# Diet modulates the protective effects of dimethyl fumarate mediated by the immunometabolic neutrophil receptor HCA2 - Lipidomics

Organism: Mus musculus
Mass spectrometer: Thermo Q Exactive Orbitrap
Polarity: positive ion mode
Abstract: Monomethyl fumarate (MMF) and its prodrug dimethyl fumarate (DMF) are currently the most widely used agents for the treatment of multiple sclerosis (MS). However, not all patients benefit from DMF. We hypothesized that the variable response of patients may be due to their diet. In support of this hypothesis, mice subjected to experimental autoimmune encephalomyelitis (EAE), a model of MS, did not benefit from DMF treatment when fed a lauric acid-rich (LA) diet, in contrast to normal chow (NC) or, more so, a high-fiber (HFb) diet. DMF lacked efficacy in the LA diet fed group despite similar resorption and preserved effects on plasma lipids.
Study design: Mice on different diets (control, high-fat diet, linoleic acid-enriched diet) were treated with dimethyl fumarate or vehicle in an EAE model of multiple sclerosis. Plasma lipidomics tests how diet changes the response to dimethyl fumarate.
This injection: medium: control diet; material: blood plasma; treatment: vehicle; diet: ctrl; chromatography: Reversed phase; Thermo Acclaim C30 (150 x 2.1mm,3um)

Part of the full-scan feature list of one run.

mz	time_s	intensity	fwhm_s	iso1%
885.260	399	6.3e5	39	39
870.584	399	4.3e5	48	37
885.931	399	2.8e5	31	85
1472.828	399	2.8e5	10	81
1494.809	399	1.9e5	11	72
620.492	401	3.2e5	11	-
588.437	401	2.6e5	19	36
870.919	401	2.3e5	52	43
1261.763	403	2.9e5	10	76
1215.769	403	2.4e5	12	-
703.153	403	2.0e5	16	44
469.329	404	1.6e6	8	29
566.455	404	1.5e6	15	34
878.570	406	3.6e6	11	56
728.523	406	6.0e5	25	47
801.588	406	5.0e5	17	-
900.553	406	4.8e5	15	59
835.904	406	2.0e5	17	137
832.513	408	7.8e5	13	54
693.528	408	3.6e5	14	41
821.228	408	2.8e5	17	148
840.563	408	2.5e5	43	91
816.553	408	2.5e5	30	49
854.496	408	2.2e5	10	84
1023.702	408	2.2e5	21	120
871.256	408	2.1e5	32	-
647.504	409	2.1e5	14	50
599.428	411	1.2e6	11	39
802.595	411	6.5e5	23	41
824.579	411	5.8e5	61	-
1001.687	411	3.3e5	18	109
772.549	412	1.1e6	16	51
806.886	412	5.2e5	21	76
817.642	412	3.3e5	11	52
855.908	412	3.0e5	50	-
794.531	412	2.8e5	21	-
790.537	412	2.8e5	11	68
675.543	415	8.4e6	14	43
979.674	415	4.2e5	26	111
512.467	415	3.5e5	14	-
621.488	415	3.3e5	16	44
469.365	415	3.1e5	10	-
765.513	415	3.1e5	12	37
697.525	417	3.1e6	14	43
800.520	417	2.4e6	14	52
868.507	417	4.7e5	12	57
791.876	417	4.6e5	14	130
901.485	417	2.4e5	10	-
870.522	419	2.2e6	16	55
938.510	419	4.2e5	13	49
860.493	419	2.8e5	7	-
792.881	419	2.5e5	18	-
598.490	419	2.4e5	26	-
810.527	419	2.2e5	16	-
1210.811	421	4.4e6	11	71
1215.766	421	2.5e6	11	91
1231.740	421	1.3e6	9	87
521.380	421	1.2e6	9	29
678.506	421	7.6e5	13	39
748.548	421	4.3e5	16	-
887.509	421	3.6e5	13	-
1226.808	421	3.0e5	11	58
1006.498	421	2.6e5	7	-
700.489	421	2.3e5	6	-
826.222	421	2.0e5	43	-
1372.793	423	1.2e7	12	74
1394.775	423	5.8e6	12	75
1389.820	423	4.6e6	12	68
608.464	423	2.4e6	14	35
599.502	423	1.2e6	12	41
1416.754	423	1.1e6	12	89
762.528	423	7.4e5	16	167
719.873	423	6.6e5	12	97
630.446	423	6.4e5	14	-
818.506	423	6.0e5	14	-
777.201	423	6.0e5	18	176
780.627	423	5.3e5	16	-
1484.744	423	4.9e5	12	77
957.659	423	3.9e5	18	121
881.514	423	3.5e5	14	67
1356.794	423	2.8e5	10	-
1134.773	423	2.6e5	11	-
863.601	423	2.5e5	14	-
1074.485	423	2.2e5	13	-
1193.519	423	2.0e5	14	-
876.550	425	1.1e7	14	53
705.552	425	3.8e6	12	44
494.565	425	3.1e6	12	31
894.522	425	2.7e6	19	49
775.573	425	1.5e6	12	57
944.537	425	1.2e6	14	60
766.537	425	1.0e6	16	44
842.508	425	9.7e5	16	50
727.534	425	8.5e5	12	-
962.508	425	5.3e5	19	68
1607.082	425	3.2e5	16	151
1630.080	425	2.9e5	10	146
1584.093	425	2.8e5	12	-
884.493	425	2.6e5	22	72
1012.524	425	2.3e5	12	-
724.836	425	2.1e5	17	-
791.528	428	2.4e6	15	28
798.563	428	1.9e6	18	43
874.556	428	1.8e6	12	41
739.512	428	9.3e5	15	40
747.850	428	8.5e5	18	116
664.467	428	6.6e5	12	-
683.547	428	5.1e5	12	-
1424.092	428	4.6e5	8	-
820.546	428	4.3e5	20	-
808.513	428	4.1e5	18	40
1503.086	428	3.1e5	11	-
1030.497	428	3.0e5	18	82
1098.484	428	2.7e5	14	-
1068.544	428	2.7e5	9	-
767.462	428	2.0e5	17	-
973.981	428	2.0e5	19	-
759.573	428	2.0e5	36	-
704.521	431	2.3e6	19	41
880.584	431	1.6e6	14	50
1169.714	431	9.5e5	14	60
623.503	431	7.0e5	27	-
859.514	431	6.9e5	14	40
726.504	431	5.5e5	23	34
647.502	431	3.7e5	12	-
935.646	431	3.6e5	21	108
913.631	431	3.2e5	23	109
928.505	431	3.1e5	12	-
905.512	431	2.9e5	24	-
656.462	431	2.6e5	11	-
959.124	431	2.5e5	18	-
763.530	431	2.2e5	20	-
788.518	431	2.1e5	12	73
980.633	431	2.0e5	20	-
716.522	431	1.9e5	29	-
1430.835	433	1.0e6	11	68
693.527	433	9.5e5	11	44
634.480	433	8.9e5	16	53
1452.816	433	7.4e5	10	54
733.174	433	7.3e5	24	140
1153.719	433	6.0e5	10	71
597.487	433	5.7e5	13	-
1191.696	433	4.7e5	10	52
553.389	433	4.1e5	8	-
1175.702	433	3.6e5	8	53
1090.746	433	3.5e5	21	105
936.609	433	2.4e5	31	119
996.494	433	2.3e5	11	-
863.554	433	2.0e5	11	-
757.547	435	5.8e5	13	-
738.505	435	3.9e5	19	-
1105.697	435	2.9e5	10	-
776.519	438	4.3e6	16	47
844.506	438	8.4e5	16	44
1243.751	438	2.4e5	8	-
728.519	438	2.4e5	29	-
872.573	438	2.1e5	34	-
796.584	438	2.0e5	13	-
829.679	439	7.8e5	14	78
812.521	439	6.4e5	12	59
850.594	439	6.2e5	19	46
1091.748	439	3.0e5	29	-
851.659	439	2.9e5	14	66
770.561	439	2.6e5	15	-
937.611	439	2.2e5	10	-
774.563	441	5.1e6	15	49
762.505	441	2.0e6	9	49
796.545	441	1.1e6	15	50
1660.127	441	8.9e5	11	83
621.487	441	7.7e5	9	38
1056.512	441	5.1e5	17	82
1068.731	441	5.0e5	16	155
784.487	441	4.4e5	9	-
1124.499	441	3.9e5	15	-
915.098	441	3.5e5	21	-
934.554	441	3.1e5	12	41
891.620	441	2.5e5	19	107
1657.099	441	2.2e5	14	-
920.537	444	4.9e6	14	59
630.446	444	3.7e6	13	40
868.523	444	1.9e6	14	43
1632.095	444	1.9e6	11	102
1611.115	444	1.3e6	13	59
718.499	444	1.1e6	16	83
988.525	444	8.8e5	17	69
1682.112	444	7.7e5	12	111
703.823	444	7.6e5	17	127
1046.718	444	7.3e5	22	105
937.528	444	7.0e5	14	-
910.507	444	6.1e5	14	89
828.045	444	5.2e5	8	-
1217.314	444	4.6e5	28	116
743.460	444	4.4e5	13	-
889.617	444	3.4e5	14	-
1700.084	444	3.3e5	11	-
853.051	444	2.7e5	11	-
590.454	444	2.3e5	11	-
780.437	444	2.2e5	11	-
870.521	447	5.7e6	16	50
742.537	447	2.3e6	17	51
818.508	447	1.8e6	16	48
938.506	447	9.8e5	14	43
887.512	447	6.4e5	28	-
1532.063	447	5.8e5	12	117
1006.495	447	5.5e5	20	-
839.598	447	5.2e5	15	-
860.491	447	5.2e5	16	60
810.591	447	4.6e5	14	-
848.573	447	4.2e5	28	58
760.200	447	3.8e5	13	-
1074.482	447	3.8e5	11	-
803.037	447	3.2e5	15	-
803.661	447	2.9e5	19	-
573.487	447	2.7e5	14	-
1142.474	447	2.2e5	11	-
893.083	447	2.1e5	17	-
623.502	450	4.2e6	12	47
727.574	450	2.5e6	18	44
820.507	450	2.3e6	15	47
900.558	450	1.8e6	12	50
927.495	450	9.0e5	15	-
429.372	450	7.5e5	15	25
749.556	450	7.0e5	17	57
689.148	450	6.9e5	25	110
768.494	450	6.4e5	11	51
884.533	450	5.8e5	31	59
995.484	450	4.9e5	14	-
1063.470	450	3.7e5	13	-
839.550	450	3.5e5	18	-
445.366	450	2.9e5	21	-
905.515	452	1.3e6	10	45
800.577	452	6.5e5	25	59
883.530	452	6.1e5	10	-
1474.837	452	5.8e5	10	97
674.806	452	4.2e5	22	66
1491.866	452	3.4e5	16	91
990.187	452	2.5e5	10	-
826.534	455	7.7e6	13	-
895.525	455	7.2e5	7	-
1510.078	455	6.2e5	16	-
1168.304	455	5.4e5	25	106
846.521	456	1.1e7	17	50
711.540	456	9.7e6	15	42
814.534	456	4.8e6	15	45
721.584	456	3.8e6	15	40
794.509	456	2.7e6	17	54
756.497	456	2.1e6	21	47
1002.694	456	1.5e6	22	129
1024.707	456	1.4e6	25	84
1583.081	456	1.4e6	31	-
914.509	456	1.3e6	17	56
790.573	456	1.2e6	15	66
863.509	456	1.1e6	17	53
1227.750	456	9.5e5	11	-
1508.064	456	8.9e5	11	-
743.569	456	8.7e5	11	-
1156.306	456	8.6e5	17	140
836.493	456	8.5e5	15	73
982.497	456	7.7e5	15	-
649.517	456	7.5e5	15	-
719.460	456	7.4e5	20	-
779.034	456	6.7e5	12	-
827.596	456	5.3e5	21	-
1050.482	456	4.6e5	16	-
660.132	456	2.9e5	11	-
1512.097	460	7.8e6	14	93
1534.078	460	6.8e6	17	96
788.520	460	2.6e6	12	50
1602.071	460	1.8e6	14	73
1549.101	460	1.4e6	14	-
1517.103	460	1.2e6	12	-
1570.080	460	1.1e6	12	83
1659.115	460	9.3e5	8	-
793.053	460	9.3e5	13	-
880.580	460	8.5e5	17	-
647.501	460	2.6e5	12	-
816.600	460	2.3e5	15	-
1612.126	463	1.1e7	13	99
1634.109	463	1.1e7	13	98
896.536	463	1.1e7	13	50
856.583	463	9.1e6	33	59
1206.321	463	4.0e6	13	107
844.521	463	3.4e6	15	49
738.504	463	3.0e6	9	51
1181.313	463	2.3e6	14	160
1652.082	463	2.1e6	15	122
980.680	463	1.6e6	27	122
1584.596	463	1.5e6	13	-
804.042	463	1.3e6	17	-
597.485	463	1.2e6	13	-
964.521	463	1.2e6	14	-
1218.821	463	1.2e6	12	92
829.047	463	1.1e6	12	-
1215.308	463	1.0e6	12	123
1594.079	463	9.5e5	12	-
913.524	463	9.1e5	10	-
886.507	463	8.6e5	10	-
1677.083	463	8.2e5	29	-
1606.080	463	6.8e5	15	-
766.535	463	5.5e5	15	-
1650.072	463	5.4e5	17	-
1236.803	463	3.8e5	12	-
1608.093	467	5.2e6	15	110
1558.078	467	3.5e6	20	103
840.549	467	2.2e6	15	47
734.574	467	1.4e6	12	-
1193.314	467	1.3e6	12	128
1596.090	467	8.0e5	22	127
1622.091	467	7.0e5	15	94
1627.069	467	6.8e5	14	-
1244.786	467	5.2e5	17	-
786.596	467	3.3e5	35	-
1536.092	469	5.7e6	24	95
1661.054	469	2.8e6	22	76
1615.070	469	2.6e6	12	101
741.552	469	2.0e6	9	-
1582.078	469	1.7e6	38	-
1709.053	469	1.2e6	15	131
764.557	469	1.2e6	16	59
865.618	469	5.8e5	20	-
1205.317	469	5.6e5	15	-
903.495	472	4.3e6	12	-
1639.070	472	4.0e6	12	77
1740.035	472	3.3e6	12	-
1735.081	472	3.1e6	12	-
1718.054	472	2.9e6	16	-
1720.060	472	2.0e6	12	-
958.665	472	2.0e6	22	88
936.652	472	1.4e6	23	105
715.574	472	1.4e6	22	-
1674.061	472	8.1e5	31	91
1634.573	472	6.6e5	12	140
1641.088	475	8.9e6	13	90
803.602	475	6.7e6	13	54
1663.069	475	5.1e6	13	92
1610.106	475	4.4e6	29	96
1685.051	475	2.4e6	16	116
718.537	475	2.1e6	20	-
1194.321	475	1.6e6	22	112
1208.332	475	1.2e6	22	-
1744.061	475	1.0e6	16	167
1766.046	475	8.4e5	16	91
1678.084	475	7.5e5	31	-
738.541	475	7.2e5	16	-
1674.565	475	6.9e5	17	106
1624.088	475	6.9e5	13	-
1656.100	475	6.4e5	33	-
825.584	475	6.2e5	40	-
1245.797	475	6.1e5	37	-
1753.036	475	5.9e5	20	-
1622.583	475	5.1e5	16	-
573.487	475	5.0e5	13	-
817.049	475	4.8e5	22	-
524.370	475	4.3e5	20	-
1538.111	479	1.1e7	16	97
885.546	479	5.4e6	13	55
1560.093	479	5.3e6	29	99
1667.104	479	5.0e6	16	103
1195.328	479	4.5e6	13	132
907.529	479	4.5e6	17	47
820.524	479	3.4e6	20	52
1586.610	479	3.0e6	11	-
1550.113	479	2.9e6	10	95
1182.824	479	2.1e6	32	78
1711.068	479	1.9e6	22	82
805.052	479	1.8e6	17	-
1572.093	479	1.6e6	22	120
914.637	479	1.4e6	20	93
841.616	479	1.1e6	20	-
745.480	479	7.5e5	26	-
862.508	479	7.2e5	19	-
1229.321	479	7.2e5	19	-
1653.071	479	6.5e5	20	-
1698.061	479	6.5e5	22	96
1208.833	479	5.1e5	25	-
1525.109	479	4.3e5	19	-
872.536	483	7.5e6	23	50
764.522	483	2.8e6	13	47
1617.088	483	2.4e6	17	118
929.508	483	1.5e6	16	-
844.583	483	1.4e6	16	41
814.569	483	1.3e6	16	-
1721.070	483	1.0e6	29	-
1671.064	483	6.9e5	32	-
792.042	483	6.1e5	22	-
852.558	485	9.3e6	13	53
857.514	485	4.8e6	13	56
790.534	485	4.0e6	16	63
835.532	485	3.7e6	13	-
879.494	485	2.3e6	13	-
889.524	485	1.0e6	19	50
940.523	485	1.0e6	26	-
892.626	485	9.2e5	28	82
866.620	485	4.2e5	32	-
1695.055	485	4.0e5	12	86
1169.815	485	3.4e5	28	-
882.598	489	2.2e6	22	67
738.505	489	8.1e5	12	-
922.553	489	6.1e5	12	-
829.678	489	4.3e5	12	-
